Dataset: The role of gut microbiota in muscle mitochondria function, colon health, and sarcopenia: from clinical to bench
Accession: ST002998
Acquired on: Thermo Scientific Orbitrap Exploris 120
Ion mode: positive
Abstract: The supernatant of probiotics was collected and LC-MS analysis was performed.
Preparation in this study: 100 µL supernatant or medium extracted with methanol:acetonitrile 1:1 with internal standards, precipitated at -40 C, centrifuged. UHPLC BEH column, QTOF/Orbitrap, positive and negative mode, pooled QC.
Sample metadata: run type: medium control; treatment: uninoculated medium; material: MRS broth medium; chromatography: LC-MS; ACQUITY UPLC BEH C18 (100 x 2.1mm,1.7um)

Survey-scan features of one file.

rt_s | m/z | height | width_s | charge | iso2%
151 | 225.1 | 5.1e7 | 3 | 1 | -
151 | 601.0 | 2.4e7 | 9 | 1 | -
151 | 601.4 | 2.1e7 | 9 | - | -
151 | 892.5 | 1.8e7 | 10 | - | -
151 | 439.3 | 9.7e6 | 4 | 1 | -
152 | 233.1 | 3.9e7 | 5 | 1 | 1
153 | 870.5 | 2.9e7 | 10 | 1 | 5
153 | 871.0 | 2.7e7 | 10 | 1 | -
153 | 893.0 | 1.7e7 | 10 | 1 | -
153 | 893.5 | 9.5e6 | 9 | - | -
154 | 217.1 | 1.4e7 | 3 | - | -
154 | 393.2 | 1.2e7 | 5 | 1 | -
155 | 615.7 | 2.0e7 | 9 | - | -
155 | 616.0 | 1.7e7 | 9 | - | -
155 | 630.7 | 1.6e7 | 7 | - | -
155 | 166.1 | 1.5e7 | 3 | - | -
155 | 616.4 | 1.0e7 | 9 | - | -
155 | 189.1 | 3.4e7 | 3 | 1 | -
155 | 630.4 | 1.4e7 | 7 | - | -
155 | 914.5 | 1.3e7 | 8 | 1 | -
155 | 915.0 | 1.2e7 | 7 | 1 | -
155 | 631.3 | 1.0e7 | 3 | - | -
155 | 645.1 | 9.9e6 | 7 | 1 | 19
155 | 379.2 | 8.8e6 | 5 | 1 | 17
157 | 166.1 | 5.5e8 | 3 | 1 | -
157 | 120.1 | 1.1e8 | 3 | 1 | -
157 | 255.2 | 6.7e7 | 3 | 1 | -
157 | 289.2 | 5.4e7 | 3 | 1 | -
158 | 203.1 | 1.9e7 | 3 | 1 | -
159 | 188.1 | 1.1e8 | 4 | - | -
159 | 130.1 | 7.5e7 | 3 | 1 | -
159 | 70.1 | 1.4e7 | 3 | 1 | -
159 | 112.1 | 1.3e7 | 3 | - | -
159 | 188.1 | 1.5e8 | 5 | - | -
159 | 205.1 | 8.2e7 | 3 | 1 | -
159 | 152.1 | 1.3e7 | 3 | - | -
160 | 132.1 | 3.9e8 | 2 | 1 | -
160 | 284.1 | 3.6e7 | 3 | 1 | -
160 | 215.1 | 1.8e7 | 3 | 1 | -
161 | 86.1 | 1.4e8 | 4 | 1 | -
161 | 223.1 | 1.6e7 | 3 | 1 | -
161 | 132.1 | 3.4e8 | 3 | 1 | -
162 | 229.2 | 3.0e7 | 3 | 1 | -
162 | 219.1 | 2.0e7 | 8 | - | -
163 | 104.1 | 1.0e8 | 3 | 1 | -
163 | 402.2 | 8.7e6 | 3 | 1 | -
164 | 235.2 | 8.4e7 | 2 | 1 | 1
164 | 221.2 | 4.5e7 | 3 | 1 | -
165 | 118.1 | 2.7e8 | 3 | 1 | -
166 | 246.2 | 1.0e7 | 4 | - | -
166 | 257.1 | 9.8e6 | 4 | 1 | -
167 | 132.1 | 3.0e8 | 3 | 1 | -
167 | 86.1 | 1.3e8 | 3 | 1 | -
167 | 247.2 | 2.0e7 | 7 | 1 | -
168 | 530.3 | 1.7e7 | 5 | 1 | 5
171 | 652.4 | 3.1e7 | 3 | 1 | 8
171 | 674.4 | 2.5e7 | 3 | 1 | 7
171 | 242.2 | 1.4e7 | 3 | 1 | -
172 | 241.2 | 1.9e7 | 3 | - | -
173 | 304.2 | 1.0e7 | 3 | - | -
175 | 242.2 | 3.0e7 | 3 | 1 | -
175 | 215.1 | 3.0e7 | 2 | 1 | -
175 | 260.2 | 2.8e7 | 3 | - | -
175 | 189.1 | 7.2e7 | 3 | 1 | -
175 | 175.1 | 3.0e7 | 3 | 1 | -
175 | 143.1 | 9.0e6 | 3 | 1 | -
176 | 212.1 | 1.6e7 | 3 | 1 | 2
176 | 395.2 | 1.2e7 | 3 | 1 | 5
177 | 260.2 | 1.2e8 | 2 | 1 | 1
177 | 205.1 | 4.8e7 | 2 | 1 | 1
177 | 203.1 | 1.0e7 | 5 | - | -
177 | 331.2 | 9.5e6 | 3 | 1 | -
178 | 246.1 | 3.3e7 | 5 | - | -
178 | 256.2 | 1.8e7 | 3 | 1 | -
179 | 237.1 | 1.8e7 | 4 | 1 | -
179 | 201.1 | 9.8e6 | 3 | - | -
180 | 366.2 | 1.7e7 | 3 | 1 | -
180 | 365.2 | 1.5e7 | 5 | - | -
180 | 276.2 | 9.4e6 | 4 | 1 | -
181 | 118.1 | 1.6e8 | 3 | 1 | -
181 | 328.1 | 7.9e7 | 3 | 1 | 2
181 | 72.1 | 6.9e7 | 3 | 1 | 1
181 | 269.2 | 4.8e7 | 3 | 1 | -
181 | 310.1 | 2.9e7 | 3 | 1 | -
182 | 254.2 | 1.7e8 | 2 | 1 | -
182 | 165.1 | 5.8e7 | 3 | - | -
182 | 183.1 | 2.2e7 | 3 | - | -
182 | 265.1 | 1.9e7 | 3 | 1 | 5
182 | 136.1 | 1.4e7 | 3 | 1 | -
182 | 343.2 | 1.4e7 | 3 | 1 | -
182 | 351.2 | 1.3e7 | 3 | 1 | -
185 | 136.9 | 3.0e7 | 3 | 1 | -
187 | 332.9 | 8.9e7 | 3 | 1 | 29
187 | 234.9 | 6.5e7 | 3 | 1 | 22
187 | 528.8 | 3.4e7 | 3 | 1 | -
187 | 626.8 | 3.2e7 | 3 | 1 | -
187 | 192.0 | 3.1e7 | 3 | 1 | 14
187 | 430.9 | 2.1e7 | 3 | 1 | -
187 | 628.8 | 1.6e7 | 3 | 1 | 22
187 | 530.8 | 1.5e7 | 3 | 1 | 20
187 | 116.1 | 1.2e7 | 3 | 1 | -
187 | 387.9 | 1.2e7 | 3 | 1 | 27
187 | 724.8 | 1.0e7 | 3 | 1 | -
187 | 681.9 | 9.7e6 | 3 | 1 | -
187 | 583.9 | 8.8e6 | 3 | 1 | -
188 | 176.9 | 1.4e7 | 5 | - | -
189 | 196.0 | 8.7e6 | 2 | 1 | -
191 | 158.1 | 1.3e7 | 5 | 1 | -
193 | 254.2 | 2.7e7 | 3 | 1 | -
193 | 294.2 | 1.4e7 | 10 | 1 | -
196 | 226.2 | 1.2e7 | 2 | - | -
197 | 217.1 | 2.0e7 | 3 | 1 | -
197 | 85.1 | 1.1e7 | 4 | - | -
199 | 226.2 | 7.9e7 | 3 | 1 | -
199 | 594.3 | 1.9e7 | 3 | 1 | 10
199 | 187.1 | 1.9e7 | 2 | - | -
201 | 187.1 | 5.3e7 | 2 | 1 | 5
201 | 288.2 | 3.5e7 | 3 | 1 | 1
201 | 280.1 | 1.6e7 | 5 | 1 | -
202 | 147.1 | 1.8e7 | 3 | 1 | -
203 | 843.4 | 1.5e7 | 3 | 1 | 12
204 | 225.0 | 9.3e6 | 3 | - | -
205 | 134.0 | 4.7e7 | 3 | 1 | -
205 | 327.1 | 1.3e7 | 3 | - | -
205 | 90.1 | 1.1e7 | 3 | - | -
205 | 245.1 | 9.1e6 | 3 | - | -
205 | 298.0 | 6.4e7 | 3 | 1 | -
205 | 462.0 | 2.4e7 | 3 | 1 | -
205 | 544.0 | 2.2e7 | 3 | 1 | -
205 | 380.0 | 1.7e7 | 3 | 1 | -
205 | 626.0 | 1.6e7 | 3 | 1 | 4
205 | 708.0 | 1.2e7 | 3 | 1 | 4
205 | 216.0 | 1.0e7 | 3 | - | -
206 | 568.0 | 1.2e7 | 4 | 1 | -
206 | 650.0 | 9.4e6 | 3 | 1 | -
207 | 269.0 | 2.9e8 | 5 | 1 | 1
207 | 105.0 | 1.1e8 | 6 | 1 | -
207 | 187.0 | 9.2e7 | 5 | 1 | -
207 | 433.0 | 9.2e7 | 4 | 1 | 3
207 | 515.0 | 7.6e7 | 4 | 1 | 3
207 | 351.0 | 7.3e7 | 5 | 1 | 2
207 | 597.0 | 4.7e7 | 4 | 1 | 4
207 | 679.0 | 3.1e7 | 4 | 1 | 5
207 | 539.0 | 2.4e7 | 5 | 1 | 3
207 | 761.0 | 1.9e7 | 3 | 1 | 7
207 | 621.0 | 1.8e7 | 5 | 1 | -
207 | 703.0 | 1.6e7 | 4 | 1 | -
207 | 457.0 | 1.5e7 | 5 | 1 | -
207 | 843.0 | 1.3e7 | 3 | 1 | 8
207 | 785.0 | 1.1e7 | 4 | 1 | -
207 | 293.0 | 2.5e7 | 5 | 1 | -
207 | 227.0 | 2.0e7 | 7 | - | -
207 | 375.0 | 1.5e7 | 5 | 1 | -
208 | 164.0 | 2.8e7 | 3 | 1 | -
208 | 328.0 | 1.6e7 | 3 | - | -
208 | 129.0 | 1.3e7 | 9 | - | -
208 | 492.0 | 8.7e6 | 3 | 1 | -
210 | 184.1 | 3.1e7 | 3 | 1 | -
211 | 162.1 | 9.3e7 | 2 | 1 | -
211 | 228.1 | 1.8e7 | 4 | 1 | -
213 | 274.2 | 1.6e7 | 3 | 1 | -
213 | 288.2 | 2.2e7 | 4 | 1 | 1
213 | 261.1 | 9.8e6 | 3 | - | -
213 | 129.1 | 8.8e6 | 3 | - | -
215 | 166.1 | 1.1e8 | 3 | 1 | 5
215 | 188.0 | 5.0e7 | 3 | 1 | 4
215 | 244.1 | 1.5e7 | 3 | 1 | 6
217 | 213.1 | 2.0e7 | 7 | - | -
219 | 162.1 | 1.9e7 | 6 | 1 | -
219 | 217.1 | 2.3e7 | 3 | 1 | 7
220 | 260.2 | 3.3e7 | 4 | 1 | -
220 | 104.1 | 3.2e7 | 3 | - | -
220 | 133.1 | 2.7e7 | 3 | 1 | -
220 | 87.0 | 9.9e6 | 3 | - | -
221 | 156.1 | 5.5e7 | 3 | 1 | -
221 | 203.1 | 3.2e7 | 3 | - | -
221 | 106.0 | 1.7e7 | 4 | - | -
221 | 200.1 | 1.2e7 | 5 | 1 | -
221 | 247.1 | 1.4e7 | 3 | 1 | -
222 | 270.2 | 3.8e7 | 4 | 1 | -
222 | 318.1 | 1.6e7 | 3 | 1 | -
223 | 246.2 | 2.9e7 | 3 | - | -
224 | 274.2 | 2.9e7 | 3 | 1 | -
225 | 428.3 | 1.4e7 | 3 | 1 | 3
227 | 160.1 | 1.6e7 | 3 | 1 | -
227 | 280.1 | 3.6e7 | 3 | 1 | -
227 | 515.2 | 1.3e7 | 2 | 1 | 5
228 | 258.1 | 5.1e8 | 3 | 1 | 1
229 | 286.1 | 4.3e7 | 3 | 1 | 4
230 | 148.1 | 4.6e7 | 2 | - | -
230 | 214.1 | 1.8e7 | 5 | - | -
230 | 746.4 | 1.5e7 | 3 | 1 | 12
231 | 229.1 | 4.6e7 | 3 | 1 | -
231 | 216.1 | 8.7e6 | 3 | - | -
231 | 130.0 | 3.0e7 | 3 | 1 | -
231 | 149.1 | 9.5e6 | 3 | 1 | -
231 | 84.0 | 9.4e6 | 3 | 1 | -
231 | 234.1 | 8.9e6 | 11 | - | -
233 | 246.2 | 2.3e7 | 3 | 1 | -
233 | 485.3 | 1.4e7 | 3 | 1 | 4
233 | 763.3 | 1.1e7 | 3 | 1 | 15
233 | 375.2 | 1.0e7 | 3 | 1 | -
234 | 134.0 | 2.3e7 | 3 | 1 | -
234 | 422.2 | 1.1e7 | 7 | 1 | -
235 | 318.1 | 1.6e7 | 3 | 1 | -
235 | 525.3 | 1.2e7 | 5 | 1 | -
235 | 436.2 | 1.1e7 | 3 | 1 | -
235 | 450.3 | 1.1e7 | 3 | 1 | 3
237 | 258.1 | 2.8e7 | 3 | 1 | -
238 | 219.1 | 9.0e6 | 3 | - | -
239 | 266.1 | 1.6e7 | 3 | 1 | -
240 | 245.1 | 1.4e7 | 3 | - | -
240 | 618.3 | 1.1e7 | 3 | 1 | 6
240 | 271.1 | 1.0e7 | 3 | - | -
241 | 199.1 | 3.0e7 | 5 | 1 | -
243 | 246.2 | 2.1e7 | 4 | 1 | -
244 | 205.1 | 9.3e6 | 3 | 1 | -
245 | 528.3 | 8.9e6 | 3 | 1 | 4
245 | 229.1 | 1.6e7 | 5 | - | -
250 | 587.3 | 1.2e7 | 3 | 1 | 7
251 | 400.2 | 1.7e7 | 4 | 1 | 3
252 | 232.1 | 1.0e7 | 5 | 1 | -
253 | 218.1 | 2.4e7 | 4 | 1 | -
255 | 641.3 | 1.9e7 | 4 | 1 | 6
255 | 625.3 | 8.9e6 | 3 | 1 | 7
255 | 644.3 | 1.0e7 | 3 | 1 | 9
257 | 372.2 | 2.1e7 | 4 | 1 | -
259 | 751.4 | 1.4e7 | 3 | 1 | 9
260 | 432.2 | 1.5e7 | 3 | 1 | 4
260 | 597.3 | 9.5e6 | 3 | 1 | 6
261 | 407.0 | 1.1e7 | 3 | - | -
261 | 299.2 | 9.6e6 | 3 | - | -
261 | 215.0 | 1.1e7 | 3 | - | -
263 | 577.8 | 1.8e7 | 5 | 1 | -
263 | 578.3 | 1.0e7 | 5 | 1 | -
265 | 341.7 | 1.5e7 | 4 | 1 | -
266 | 337.2 | 1.8e7 | 9 | 1 | -
267 | 639.3 | 1.0e7 | 3 | 1 | -
267 | 631.3 | 9.3e6 | 3 | 1 | -
269 | 553.3 | 4.0e7 | 3 | 1 | 3
269 | 553.8 | 2.5e7 | 3 | - | -
271 | 390.2 | 1.1e7 | 4 | - | -
272 | 391.2 | 9.9e6 | 3 | - | -
274 | 409.0 | 2.9e7 | 5 | 1 | 4
275 | 532.8 | 1.4e7 | 4 | 1 | -
275 | 634.3 | 1.1e7 | 3 | 1 | -
277 | 418.7 | 1.3e7 | 4 | 1 | -
280 | 589.8 | 9.0e6 | 3 | 1 | -
285 | 309.2 | 3.5e7 | 5 | 1 | 2
285 | 666.8 | 2.0e7 | 3 | 1 | -
286 | 175.1 | 6.9e7 | 2 | - | -
286 | 667.3 | 1.4e7 | 3 | 1 | -
287 | 319.1 | 1.9e7 | 4 | 1 | -
288 | 175.1 | 4.4e8 | 7 | 1 | -
293 | 147.1 | 1.1e8 | 4 | 1 | -
293 | 130.1 | 2.2e7 | 5 | 1 | -
295 | 189.2 | 2.2e7 | 5 | 1 | -
299 | 175.1 | 8.4e7 | 9 | - | -
302 | 373.2 | 9.1e6 | 5 | 1 | 3
306 | 398.2 | 9.1e6 | 3 | 1 | -
